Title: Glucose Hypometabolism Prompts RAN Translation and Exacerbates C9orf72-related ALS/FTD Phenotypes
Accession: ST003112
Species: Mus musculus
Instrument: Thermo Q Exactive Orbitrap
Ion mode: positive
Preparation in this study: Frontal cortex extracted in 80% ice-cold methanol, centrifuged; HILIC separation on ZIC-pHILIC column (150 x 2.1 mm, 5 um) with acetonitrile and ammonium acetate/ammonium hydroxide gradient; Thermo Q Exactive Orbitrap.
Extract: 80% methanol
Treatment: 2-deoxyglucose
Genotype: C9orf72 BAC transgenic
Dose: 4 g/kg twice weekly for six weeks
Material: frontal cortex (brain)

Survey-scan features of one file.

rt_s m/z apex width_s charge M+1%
466 530.221 8.0e4 13 - -
466 193.143 7.5e4 61 - -
466 424.201 5.0e4 6 - -
467 428.173 3.4e5 16 2 30
467 817.392 2.1e5 12 1 36
467 157.071 2.1e5 18 - -
467 162.098 2.0e5 12 - -
467 416.190 1.8e5 14 1 10
467 146.165 1.5e5 31 - -
467 318.136 1.1e5 13 - -
467 344.158 8.0e4 14 - -
467 734.318 7.5e4 5 - -
467 154.133 6.9e4 12 - -
467 420.184 6.2e4 10 - -
467 230.093 5.4e4 11 - -
469 176.127 4.6e5 12 1 7
469 287.093 1.3e5 23 - -
469 553.263 6.2e4 17 - -
469 361.167 4.9e4 18 - -
470 134.068 3.1e5 14 - -
471 227.094 4.6e5 12 - -
471 148.096 4.3e5 22 1 5
471 205.118 3.4e5 13 - -
471 244.056 2.9e5 16 - -
471 147.076 2.2e5 16 - -
471 216.088 2.1e5 8 - -
471 205.088 2.0e5 17 - -
471 224.579 1.9e5 5 - -
471 205.125 1.2e5 18 - -
471 350.171 1.2e5 18 - -
471 133.077 1.1e5 14 - -
471 133.076 1.1e5 16 - -
471 334.182 8.0e4 6 - -
471 179.063 7.5e4 31 - -
471 304.074 7.0e4 5 - -
471 84.080 6.1e4 42 - -
471 145.061 5.2e4 14 - -
471 106.086 5.0e4 8 - -
471 160.133 5.0e4 20 - -
472 507.167 2.9e5 22 - -
472 188.077 2.5e5 12 - -
472 145.080 1.0e5 14 - -
472 219.097 8.5e4 8 - -
472 491.189 7.9e4 19 - -
472 433.186 7.0e4 6 - -
472 218.101 6.2e4 14 - -
472 208.111 5.3e4 12 - -
472 730.858 5.1e4 6 - -
472 758.217 5.0e4 12 - -
472 439.210 4.8e4 4 - -
472 247.095 4.5e4 6 - -
472 133.062 4.2e4 11 - -
473 113.107 1.0e5 18 - -
473 166.107 9.6e4 12 - -
473 120.080 7.4e4 39 - -
473 252.143 5.5e4 22 - -
473 407.183 3.4e4 11 - -
475 155.081 1.5e5 20 - -
475 461.192 7.5e4 11 - -
475 839.373 6.0e4 6 - -
475 251.138 5.4e4 8 - -
475 276.125 5.4e4 8 - -
475 261.143 5.1e4 11 - -
475 341.130 4.8e4 6 - -
475 210.059 4.4e4 11 - -
475 207.077 4.2e4 18 - -
475 135.055 4.0e4 18 - -
475 331.232 3.6e4 12 - -
475 261.180 3.4e4 24 - -
476 194.084 5.5e4 23 - -
476 172.132 4.8e4 24 - -
476 106.065 4.1e4 16 - -
476 290.268 3.9e4 10 - -
477 287.117 2.3e5 4 - -
477 196.080 1.3e5 11 - -
477 156.050 1.1e5 13 - -
477 273.069 7.0e4 16 - -
477 269.087 6.2e4 8 - -
477 135.002 4.9e4 13 - -
477 145.096 4.6e4 18 - -
477 240.064 4.1e4 28 - -
477 111.091 4.1e4 33 - -
477 589.170 3.6e4 7 - -
477 213.159 3.6e4 17 - -
477 152.106 3.0e4 24 - -
478 112.086 3.1e5 72 - -
478 212.127 2.8e5 24 1 11
478 151.075 2.4e5 18 1 13
478 269.123 1.1e5 8 - -
478 224.112 6.6e4 12 - -
478 366.175 6.5e4 11 - -
478 216.122 5.7e4 13 - -
478 235.912 5.4e4 11 - -
478 112.075 5.3e4 20 - -
478 284.159 5.0e4 13 - -
478 143.117 4.8e4 28 - -
478 185.064 4.5e4 12 - -
478 220.117 3.7e4 17 - -
478 601.331 3.7e4 11 - -
478 202.154 3.6e4 10 - -
